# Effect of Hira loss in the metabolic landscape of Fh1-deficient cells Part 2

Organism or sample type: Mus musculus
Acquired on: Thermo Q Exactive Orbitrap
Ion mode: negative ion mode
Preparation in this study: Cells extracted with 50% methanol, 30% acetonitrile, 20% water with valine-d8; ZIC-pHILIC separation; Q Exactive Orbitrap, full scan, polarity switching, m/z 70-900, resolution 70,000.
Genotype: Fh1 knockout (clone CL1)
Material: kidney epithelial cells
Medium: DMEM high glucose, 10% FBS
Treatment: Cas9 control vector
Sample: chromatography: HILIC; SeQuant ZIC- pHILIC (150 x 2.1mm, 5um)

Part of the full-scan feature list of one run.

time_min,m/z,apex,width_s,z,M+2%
2.24,164.072,7.9e4,27,-,-
2.24,105.038,7.7e4,24,-,-
2.26,77.013,7.2e5,8,-,-
2.26,75.002,2.9e5,19,-,-
2.28,103.999,5.4e5,82,-,-
2.28,75.016,2.9e5,6,-,-
2.28,98.949,2.4e5,9,-,-
2.28,93.019,1.4e5,115,-,-
2.28,75.020,1.1e5,14,-,-
2.30,138.020,8.7e5,11,-,-
2.30,75.011,6.7e5,14,-,-
2.30,75.001,2.5e5,9,-,-
2.30,75.012,2.3e5,14,-,-
2.30,75.026,1.6e5,14,-,-
2.30,219.186,1.5e5,56,-,-
2.30,180.067,8.9e4,57,-,-
2.30,125.061,7.5e4,6,-,-
2.32,219.164,1.5e5,56,-,-
2.34,98.025,6.6e5,32,-,-
2.34,73.030,6.2e5,28,-,-
2.34,282.252,9.6e4,24,-,-
2.34,172.991,7.9e4,9,-,-
2.36,277.145,1.1e5,19,-,-
2.36,108.996,1.1e5,32,-,-
2.36,253.145,8.2e4,17,-,-
2.38,75.007,4.7e5,8,-,-
2.38,188.986,3.7e5,6,-,-
2.38,444.199,1.2e5,24,-,-
2.38,241.217,9.4e4,69,-,-
2.38,165.964,7.7e4,8,-,-
2.40,129.056,7.8e5,6,-,-
2.40,103.015,9.8e4,67,-,-
2.43,244.171,1.6e5,25,-,-
2.45,293.176,8.6e5,33,1,-
2.45,281.249,4.6e5,47,-,-
2.45,211.061,9.0e4,34,-,-
2.45,175.061,8.6e4,28,-,-
2.47,330.172,1.1e5,17,-,-
2.49,240.144,1.5e5,28,-,-
2.49,764.508,1.1e5,17,1,-
